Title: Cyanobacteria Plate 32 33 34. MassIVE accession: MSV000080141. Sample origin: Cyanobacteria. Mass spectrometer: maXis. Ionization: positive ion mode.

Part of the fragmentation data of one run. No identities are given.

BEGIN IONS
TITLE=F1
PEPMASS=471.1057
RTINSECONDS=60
97.0051 35
116.0526 363
117.0552 35
128.1430 45
149.0215 13
172.1155 596
173.1194 29
174.1102 44
177.0679 123
178.0704 20
217.0617 63
254.0994 46
268.0217 23
286.0320 20
288.0322 21
295.0489 50
296.0482 16
363.1097 31
469.3268 81
469.3833 95
469.5297 19
471.1063 999
END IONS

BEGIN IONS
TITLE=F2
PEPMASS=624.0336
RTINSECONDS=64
248.9201 27
267.9412 21
274.9312 21
289.9429 36
290.9250 29
309.9516 22
331.9518 44
351.9593 35
353.9558 26
393.9707 82
395.9652 28
413.9770 61
415.9701 38
455.9862 62
457.9832 34
475.9940 60
477.9883 84
540.0054 145
541.0114 22
558.0170 58
622.0294 999
624.0342 27
END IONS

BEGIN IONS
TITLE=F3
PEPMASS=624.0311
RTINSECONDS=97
311.9478 24
331.9512 21
351.9607 24
393.9702 46
413.9745 38
415.9677 25
455.9855 48
457.9820 26
475.9918 44
477.9893 47
540.0060 101
541.0094 24
558.0165 42
622.0289 999
624.0340 35
END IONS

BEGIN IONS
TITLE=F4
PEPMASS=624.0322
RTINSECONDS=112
269.9364 23
289.9424 46
331.9510 22
393.9713 54
413.9765 47
415.9754 29
455.9873 55
475.9929 53
477.9882 81
540.0051 127
541.0087 28
558.0145 64
622.0285 999
END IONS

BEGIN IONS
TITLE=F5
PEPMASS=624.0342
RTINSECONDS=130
247.9332 26
248.9170 26
267.9402 21
289.9408 34
290.9273 20
331.9529 36
351.9590 21
393.9703 59
413.9740 46
415.9696 38
455.9865 59
457.9813 26
475.9937 64
477.9901 56
540.0049 108
558.0137 56
622.0287 999
624.0291 30
END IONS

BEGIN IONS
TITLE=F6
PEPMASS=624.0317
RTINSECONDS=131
245.9369 27
269.9343 21
289.9427 28
290.9312 23
329.9557 24
331.9528 35
349.9596 22
351.9599 30
393.9697 53
413.9763 26
415.9703 38
455.9885 62
475.9916 58
477.9900 68
540.0063 110
541.0053 27
558.0172 71
622.0287 999
624.0294 22
END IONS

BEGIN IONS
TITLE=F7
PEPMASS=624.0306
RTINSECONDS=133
125.9912 24
269.9366 32
287.9458 22
289.9420 34
309.9503 23
331.9535 35
351.9559 29
353.9564 25
393.9693 67
413.9742 75
415.9711 42
455.9837 58
475.9930 42
477.9889 59
540.0040 182
558.0161 49
622.0283 999
END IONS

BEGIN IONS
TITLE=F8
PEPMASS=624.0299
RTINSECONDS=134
287.9467 27
289.9423 25
290.9258 24
331.9535 42
351.9605 27
393.9686 85
413.9771 46
455.9867 48
457.9830 31
475.9930 68
477.9895 66
540.0030 130
541.0092 22
558.0135 69
622.0294 999
624.0372 31
END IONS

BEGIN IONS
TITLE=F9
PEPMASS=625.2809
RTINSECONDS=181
226.9800 51
269.9339 47
274.9286 61
289.9405 62
290.9309 53
291.9413 52
351.9581 59
393.9686 112
413.9804 77
415.9733 48
427.1621 53
455.9833 44
457.9751 47
467.1886 53
475.9954 110
477.9890 100
540.0067 84
541.0066 43
558.0161 76
622.0280 999
623.0325 278
625.2863 60
END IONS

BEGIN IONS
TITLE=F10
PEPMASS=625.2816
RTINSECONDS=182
184.0357 46
207.9825 50
212.9135 59
244.9188 48
247.9377 51
290.9250 48
291.9402 54
353.9570 58
387.1292 54
393.9698 83
413.9733 47
415.9729 49
455.9909 60
457.9836 56
475.9933 68
477.9883 89
479.9795 47
540.0051 121
558.0145 116
622.0283 999
623.0289 529
625.2884 80
END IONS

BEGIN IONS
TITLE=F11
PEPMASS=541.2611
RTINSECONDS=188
185.0424 224
201.0391 101
259.0800 53
275.0740 62
326.2353 54
331.0999 369
332.1017 105
345.1157 82
399.1603 62
400.1711 146
401.1418 435
402.1458 81
429.1736 59
432.1590 80
441.1731 702
442.1766 267
443.1808 67
481.2040 151
483.2209 71
523.2484 240
524.2562 65
541.2592 999
END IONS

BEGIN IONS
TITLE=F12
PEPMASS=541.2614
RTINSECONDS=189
185.0424 262
201.0371 97
259.0769 123
275.0716 146
331.0997 516
332.0962 133
345.1113 80
359.1293 94
360.1405 96
389.1380 116
400.1720 111
401.1425 677
402.1460 136
441.1697 558
442.1759 258
443.1824 140
481.2043 104
483.2178 135
523.2548 210
524.2542 85
525.2633 112
541.2606 999
END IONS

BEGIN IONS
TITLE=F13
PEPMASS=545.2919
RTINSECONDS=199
158.0555 81
171.0657 97
185.0420 239
201.0362 180
227.0937 61
259.0772 82
275.0679 114
289.1404 61
301.0868 81
331.0995 234
361.1509 53
392.1329 60
401.1398 158
402.1398 90
403.1441 56
443.1867 467
444.1866 89
527.2757 64
543.2729 169
543.3271 85
545.2934 999
END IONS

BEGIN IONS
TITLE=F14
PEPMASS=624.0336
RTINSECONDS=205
125.9920 22
186.9640 21
191.9582 24
269.9376 26
287.9487 28
289.9435 38
329.9613 28
351.9605 29
352.9408 24
373.9608 28
393.9709 84
413.9720 39
415.9752 35
455.9857 46
457.9855 36
475.9944 54
477.9879 73
540.0048 162
558.0143 36
622.0273 999
624.0302 38
END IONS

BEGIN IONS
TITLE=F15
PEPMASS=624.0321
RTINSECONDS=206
269.9387 21
289.9385 22
331.9503 41
349.9633 22
351.9618 22
393.9697 41
413.9803 29
455.9868 48
475.9920 38
477.9892 67
540.0057 108
558.0127 39
622.0285 999
624.0322 57
END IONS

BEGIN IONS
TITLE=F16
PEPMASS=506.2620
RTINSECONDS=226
121.1028 407
133.0988 463
135.1149 670
215.1810 596
216.1849 417
233.1898 999
234.1931 606
263.1193 249
294.0566 231
307.2254 333
325.2351 919
326.2404 379
END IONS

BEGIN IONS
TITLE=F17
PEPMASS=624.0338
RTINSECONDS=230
267.9353 29
289.9427 22
290.9263 25
331.9518 51
393.9686 49
413.9739 29
415.9722 29
455.9878 47
475.9961 40
477.9868 25
540.0034 108
558.0165 30
622.0288 999
622.1147 21
624.0341 23
END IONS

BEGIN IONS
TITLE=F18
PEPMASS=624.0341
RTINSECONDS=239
287.9482 26
289.9427 31
331.9544 32
353.9539 26
373.9611 24
393.9694 48
413.9756 45
415.9691 23
455.9833 35
475.9917 51
477.9896 42
540.0064 100
558.0139 44
622.0289 999
624.0322 26
END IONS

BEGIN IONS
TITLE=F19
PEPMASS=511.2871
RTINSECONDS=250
391.2196 50
509.2545 58
511.2887 999
END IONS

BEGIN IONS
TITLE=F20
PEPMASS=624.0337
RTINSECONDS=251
125.9898 27
269.9335 26
289.9439 23
331.9526 38
333.9457 26
351.9625 22
352.9546 22
353.9547 26
373.9634 27
393.9690 50
413.9720 44
455.9886 29
475.9922 67
477.9836 50
540.0043 108
541.0008 21
558.0149 69
622.0275 999
624.0322 36
END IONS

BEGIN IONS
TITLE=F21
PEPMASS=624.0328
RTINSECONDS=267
289.9408 32
291.9368 25
309.9479 22
331.9517 24
333.9470 22
351.9547 35
393.9677 56
413.9750 57
415.9723 30
455.9856 33
475.9920 38
477.9899 67
540.0048 145
541.0010 21
558.0132 56
622.0277 999
624.0306 34
END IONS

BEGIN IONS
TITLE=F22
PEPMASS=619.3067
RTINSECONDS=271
125.9904 138
267.9423 131
289.9431 308
290.9230 118
291.9373 130
292.9160 168
311.9448 155
331.9557 293
333.9459 160
349.9634 133
351.9571 282
393.9682 481
413.9778 139
415.9703 153
455.9875 273
457.9804 148
475.9930 594
477.9912 469
540.0052 999
541.0047 243
558.0147 406
619.3080 298
END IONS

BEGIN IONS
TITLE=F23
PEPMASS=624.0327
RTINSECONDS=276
289.9431 20
290.9292 22
331.9541 22
351.9619 28
373.9620 23
393.9688 56
413.9763 45
415.9750 23
455.9899 36
457.9815 28
475.9896 42
477.9878 55
494.0020 21
540.0050 102
541.0122 25
558.0144 57
622.0289 999
END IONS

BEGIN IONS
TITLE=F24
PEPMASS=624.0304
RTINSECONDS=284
245.9327 22
269.9338 24
289.9409 21
291.9327 22
311.9430 29
329.9566 21
331.9557 70
333.9498 24
349.9683 23
373.9611 25
393.9678 62
395.9612 22
413.9743 56
415.9708 31
455.9872 60
475.9951 56
477.9870 50
540.0049 118
541.0060 27
558.0125 39
622.0281 999
624.0306 51
END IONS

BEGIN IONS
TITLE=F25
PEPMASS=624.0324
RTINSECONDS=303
287.9502 24
331.9529 30
351.9617 34
393.9701 57
395.9612 21
455.9893 36
475.9914 44
477.9867 51
540.0035 110
558.0138 27
622.0283 999
622.1092 38
624.0344 21
END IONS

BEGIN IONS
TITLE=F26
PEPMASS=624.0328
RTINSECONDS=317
267.9403 22
290.0071 26
292.9168 22
331.9540 27
351.9564 32
353.9552 24
371.9684 22
373.9618 34
393.9713 36
413.9792 54
415.9691 59
455.9843 63
457.9843 24
475.9938 38
477.9896 76
540.0060 111
541.0067 28
558.0197 63
622.0284 999
624.0368 21
END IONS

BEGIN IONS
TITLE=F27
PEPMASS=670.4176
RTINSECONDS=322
594.2775 90
667.2285 182
667.3352 120
670.4169 999
END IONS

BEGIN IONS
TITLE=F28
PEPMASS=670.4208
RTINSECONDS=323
169.0881 45
347.1762 47
419.2309 74
667.2410 45
670.4211 999
END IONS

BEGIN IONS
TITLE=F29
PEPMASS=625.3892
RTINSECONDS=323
243.9437 34
311.9412 61
329.9566 50
331.9518 39
349.9661 52
393.9719 104
413.9751 42
415.9695 82
416.9751 35
455.9840 43
476.0010 92
477.9896 63
478.9884 48
540.0059 112
541.0068 48
559.0082 42
605.4128 36
622.0264 999
623.0305 504
623.2416 78
623.3395 34
625.3920 841
END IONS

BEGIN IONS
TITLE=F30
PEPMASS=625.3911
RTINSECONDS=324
111.0418 16
204.9765 17
274.9335 16
289.9416 24
291.9367 14
309.9448 13
329.9564 14
331.9534 41
353.9514 16
393.9719 40
413.9748 14
455.9855 23
477.9900 47
478.9860 15
540.0019 49
558.0147 22
605.4099 14
622.0283 343
622.4354 43
623.0315 118
623.4396 20
625.3912 999
END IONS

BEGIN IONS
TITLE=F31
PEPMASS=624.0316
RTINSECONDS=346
168.0024 23
289.9410 28
331.9513 32
393.9697 79
395.9620 32
413.9772 26
415.9745 47
455.9878 55
475.9974 42
477.9865 63
540.0037 124
541.0092 27
558.0165 67
622.0295 999
END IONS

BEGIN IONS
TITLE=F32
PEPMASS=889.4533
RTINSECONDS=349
131.0852 136
199.0940 91
269.0999 96
301.0889 98
329.1176 140
343.1338 94
373.1093 119
383.1308 116
385.1434 89
423.1606 175
505.2364 98
511.1765 93
512.1855 101
521.2356 94
528.2084 107
539.2124 129
551.2039 189
567.2787 121
591.2440 119
703.2858 109
887.4413 153
889.4544 999
END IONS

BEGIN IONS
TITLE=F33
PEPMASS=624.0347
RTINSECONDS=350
168.0006 23
267.9408 28
269.9391 23
289.9469 30
290.9269 27
329.9593 30
331.9548 69
333.9462 20
351.9610 29
353.9557 31
393.9695 35
413.9758 39
415.9732 44
455.9836 33
475.9879 52
476.9809 21
477.9936 53
540.0059 120
541.0081 31
558.0137 59
622.0292 999
624.0291 30
END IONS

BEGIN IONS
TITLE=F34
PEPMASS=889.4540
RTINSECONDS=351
301.0858 97
313.0839 92
313.2737 87
315.1039 108
329.1203 104
343.1376 95
371.1313 104
373.1103 113
383.1303 128
481.2010 90
505.2388 87
511.1788 126
523.2489 151
527.2082 108
551.2084 344
552.2117 94
565.2545 103
605.2535 114
619.2798 88
691.3206 110
887.4346 108
889.4510 999
END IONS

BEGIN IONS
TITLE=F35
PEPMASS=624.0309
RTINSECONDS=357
269.9421 29
274.9329 35
287.9490 33
289.9416 31
290.9280 37
331.9545 66
349.9629 23
351.9579 33
373.9617 27
393.9695 67
395.9675 30
413.9779 56
415.9735 26
455.9857 51
457.9843 35
475.9933 63
477.9890 107
540.0048 157
541.0044 24
558.0161 27
622.0284 999
624.0321 31
END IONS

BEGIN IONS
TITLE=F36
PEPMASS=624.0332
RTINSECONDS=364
247.9340 28
269.9997 20
289.9440 29
309.9532 23
331.9546 27
351.9591 26
393.9718 48
411.9787 24
413.9779 46
455.9847 44
475.9917 37
477.9865 70
540.0075 116
541.0068 21
558.0114 68
622.0280 999
624.0367 35
END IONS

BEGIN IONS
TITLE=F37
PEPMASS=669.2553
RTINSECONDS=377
505.2251 76
508.2121 40
511.2252 58
521.2100 45
522.1500 39
523.2352 48
533.2197 65
534.2169 69
535.2097 37
539.2253 57
553.2434 207
554.2479 169
566.2367 42
567.2254 328
568.2260 107
568.2867 37
569.2229 50
582.2445 387
583.2518 115
584.2522 61
667.2429 64
669.2544 999
END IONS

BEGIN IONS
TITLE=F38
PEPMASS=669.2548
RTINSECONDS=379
495.2365 37
505.2200 33
511.2316 32
518.1890 37
523.2341 43
533.2158 60
534.2164 41
535.2000 41
537.2493 45
539.2316 56
553.2435 253
554.2496 149
555.2479 41
565.2433 71
566.2449 31
567.2234 293
568.2253 91
582.2460 364
583.2480 125
584.2494 45
595.2182 35
669.2551 999
END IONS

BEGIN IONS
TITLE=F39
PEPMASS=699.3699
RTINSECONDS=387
97.0276 54
101.0263 54
105.0688 72
107.0852 69
231.0995 99
449.1755 89
491.2564 234
492.2651 169
537.3202 55
563.1535 66
564.1525 53
565.1646 72
566.1649 46
621.1335 80
699.3690 999
END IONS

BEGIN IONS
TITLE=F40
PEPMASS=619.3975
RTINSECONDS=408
228.9699 219
245.9388 200
267.9379 253
269.9367 254
274.9270 236
290.9279 281
291.9391 181
311.9470 236
329.9567 211
331.9522 466
332.9360 195
351.9605 213
393.9704 823
394.9785 247
411.9799 213
413.9766 391
415.9705 298
455.9853 694
475.9915 513
477.9900 591
540.0070 999
558.0137 438
END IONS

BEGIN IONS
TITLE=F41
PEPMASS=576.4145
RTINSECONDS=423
575.4121 999
575.4915 44
576.4152 363
END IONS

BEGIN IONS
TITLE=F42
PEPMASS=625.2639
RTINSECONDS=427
245.9378 66
247.9301 57
267.9420 47
307.2220 51
311.9516 60
352.9417 48
391.9716 54
393.9727 62
394.9760 51
395.9633 42
413.9755 102
415.9717 44
455.9803 51
457.9877 48
475.9965 71
477.9938 97
540.0043 160
541.0149 95
622.0288 999
623.0298 421
623.2384 42
625.2600 207
END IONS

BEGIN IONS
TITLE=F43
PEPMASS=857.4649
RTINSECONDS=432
147.1155 51
185.0410 56
243.0841 83
301.0870 68
307.2246 64
315.1038 121
329.1184 101
373.1072 76
457.1664 52
491.2582 223
521.2338 63
527.2033 88
591.2370 66
619.3083 181
620.3068 67
659.3406 67
685.3501 163
686.3580 61
739.4043 53
771.3893 61
823.4620 50
857.4649 999
END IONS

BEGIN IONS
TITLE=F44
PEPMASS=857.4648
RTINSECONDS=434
185.0415 74
243.0837 83
301.0880 122
315.1071 114
329.1216 90
383.1319 84
385.1441 70
423.1633 82
441.1703 71
491.2602 156
511.2169 84
523.2479 60
527.2100 207
528.2134 86
539.2065 83
619.3038 123
633.2917 65
691.3309 79
739.3992 63
771.3939 87
823.4619 66
857.4655 999
END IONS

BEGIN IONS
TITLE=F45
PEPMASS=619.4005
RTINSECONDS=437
135.1130 124
269.9366 127
287.9468 127
288.9332 200
290.9186 113
307.2280 118
309.9433 129
329.9576 156
331.9509 214
351.9572 139
353.9494 187
354.9350 125
373.9637 115
391.9680 99
393.9725 355
413.9787 236
415.9663 116
455.9838 160
475.9950 314
477.9915 332
540.0026 999
558.0137 310
END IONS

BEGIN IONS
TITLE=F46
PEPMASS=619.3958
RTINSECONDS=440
206.9675 174
227.9911 153
246.9185 160
248.9765 174
267.9412 236
287.9455 150
289.9419 163
290.9299 174
331.9529 468
351.9584 352
352.9437 349
371.9670 190
391.9663 152
393.9690 470
413.9728 502
415.9711 360
455.9886 225
475.9867 439
477.9877 431
540.0045 999
541.0170 207
558.0150 307
END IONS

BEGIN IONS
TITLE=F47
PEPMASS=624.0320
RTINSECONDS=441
269.0306 26
393.9714 22
395.9677 22
415.9676 22
475.9978 20
477.9886 23
540.0068 104
622.0284 999
624.0342 24
END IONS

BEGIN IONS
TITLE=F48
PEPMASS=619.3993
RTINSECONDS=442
125.9932 326
168.0013 141
267.9420 130
310.9628 153
311.9478 172
329.9637 139
331.9498 403
351.9622 389
354.9447 130
373.9673 131
393.9703 665
413.9786 408
414.9802 160
415.9757 427
416.9584 144
455.9866 433
456.9920 147
457.9812 202
475.9907 479
477.9873 563
540.0073 999
558.0156 398
END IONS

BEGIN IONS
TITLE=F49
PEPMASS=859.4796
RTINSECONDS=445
185.0423 93
301.0891 200
315.1048 245
343.1371 123
345.1115 132
383.1312 247
385.1489 99
423.1609 88
493.2767 93
495.2193 94
511.1784 372
512.1800 177
567.2412 84
651.2896 93
652.2941 100
661.3539 122
662.3552 88
699.3330 115
701.3887 119
717.3405 87
857.4642 674
859.4778 999
END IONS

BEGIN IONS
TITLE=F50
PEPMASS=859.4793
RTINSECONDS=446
301.0944 153
309.2424 137
315.1042 184
316.1071 102
329.1234 118
373.1110 116
383.1318 203
409.1472 107
425.1760 137
491.2595 166
493.2719 121
511.1767 298
553.2234 184
631.2686 148
659.3376 135
660.3383 107
661.3564 115
662.3483 104
701.3890 105
713.3489 126
857.4609 589
859.4799 999
END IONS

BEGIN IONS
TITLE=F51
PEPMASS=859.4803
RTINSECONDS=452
127.0359 81
137.0971 78
185.0415 113
243.0829 81
301.0867 118
315.1047 320
329.1181 127
383.1290 78
415.1536 132
441.1770 79
491.2614 145
493.2780 160
551.2225 100
619.3102 85
621.3234 287
631.2691 91
649.3231 85
661.3575 214
701.3768 79
823.4592 82
857.4633 425
859.4781 999
END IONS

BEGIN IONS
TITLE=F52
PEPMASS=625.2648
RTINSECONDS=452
248.9781 48
290.9233 48
291.9340 50
292.9205 64
311.9549 73
323.2196 64
329.9612 64
331.9605 85
333.9449 85
353.9526 66
373.9644 61
393.9717 70
413.9723 75
477.9881 121
533.2215 104
540.0068 136
541.0109 80
551.2302 55
558.0118 56
622.0287 999
623.0271 506
625.2660 162
END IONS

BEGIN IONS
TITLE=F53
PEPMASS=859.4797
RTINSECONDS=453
185.0421 111
243.0857 122
301.0927 110
315.1060 218
329.1154 100
401.1415 127
425.1782 111
449.1750 96
463.1905 108
472.2873 90
493.2768 133
521.2297 97
563.2844 114
567.2327 133
619.3098 149
620.3057 120
621.3148 272
623.3280 92
673.3212 103
701.3769 90
857.4645 372
859.4784 999
END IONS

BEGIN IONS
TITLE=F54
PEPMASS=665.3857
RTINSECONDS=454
163.1074 49
243.0822 62
313.2742 55
321.2075 49
409.1480 52
497.3103 173
503.3235 108
665.3838 999
END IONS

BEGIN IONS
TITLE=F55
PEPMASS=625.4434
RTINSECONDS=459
203.1842 48
269.9363 56
287.9441 62
289.9457 63
309.2396 53
310.2621 76
329.9595 65
331.9563 48
351.9606 126
353.9599 83
393.9664 126
413.9763 60
415.2535 68
415.9810 47
455.9835 112
475.9915 54
477.9863 143
540.0043 320
541.0121 66
558.0231 58
622.0276 999
623.0303 350
END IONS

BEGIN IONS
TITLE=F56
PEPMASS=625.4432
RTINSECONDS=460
269.9335 110
285.9489 56
291.9390 50
309.2438 100
309.9470 52
331.9536 119
374.9731 67
391.9631 51
393.9759 129
394.9772 71
413.9752 114
415.9701 136
455.9824 54
475.9958 50
477.9896 60
540.0086 157
558.0162 64
621.6547 49
622.0295 999
623.0323 321
623.2429 57
625.4388 50
END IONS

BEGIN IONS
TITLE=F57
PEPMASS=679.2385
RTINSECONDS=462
267.1574 38
497.3082 121
498.3185 39
511.1693 47
529.1871 54
533.1995 41
534.2140 38
547.2269 184
560.1993 81
561.2203 46
564.1985 116
565.2052 84
577.2213 72
588.1973 331
589.2108 124
592.1948 272
593.1896 127
594.1946 44
601.2122 80
619.2166 105
620.2207 69
679.2398 999
END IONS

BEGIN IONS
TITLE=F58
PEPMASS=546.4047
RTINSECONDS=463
309.2362 159
546.4036 999
END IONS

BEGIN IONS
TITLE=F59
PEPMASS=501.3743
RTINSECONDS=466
499.2616 31
501.3751 999
END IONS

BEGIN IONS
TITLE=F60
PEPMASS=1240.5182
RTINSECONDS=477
555.2351 50
581.2106 59
609.2693 76
610.2720 61
613.2357 53
631.2512 999
632.2547 619
633.2541 107
1240.5135 112
END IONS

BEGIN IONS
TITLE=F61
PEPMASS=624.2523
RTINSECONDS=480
248.9795 55
331.9561 71
333.9474 51
351.9575 40
353.9491 36
393.9701 116
413.9794 38
415.9722 32
433.2350 32
455.9883 97
475.9912 55
477.2328 61
477.9925 48
478.2303 32
491.2025 93
492.2173 61
536.2424 105
537.2457 57
540.0036 126
558.0102 113
622.0285 999
624.2477 146
END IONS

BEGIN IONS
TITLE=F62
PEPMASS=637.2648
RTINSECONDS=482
149.0565 49
474.2215 73
491.2352 46
505.2572 82
518.2310 106
519.2256 48
546.2233 234
547.2295 160
548.2352 53
550.2178 456
551.2237 178
559.2380 56
577.2419 66
578.2434 46
637.2643 999
END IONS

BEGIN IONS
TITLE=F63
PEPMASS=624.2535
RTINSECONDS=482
125.9924 39
269.9373 56
331.9536 41
351.9596 43
352.9472 36
393.9715 108
413.9814 31
415.9688 34
451.2083 31
455.9849 63
465.2248 42
466.2364 33
477.9868 67
492.2146 37
503.2433 43
536.2405 39
537.2455 52
538.2518 48
540.0037 57
558.0150 93
622.0282 999
624.2532 40
END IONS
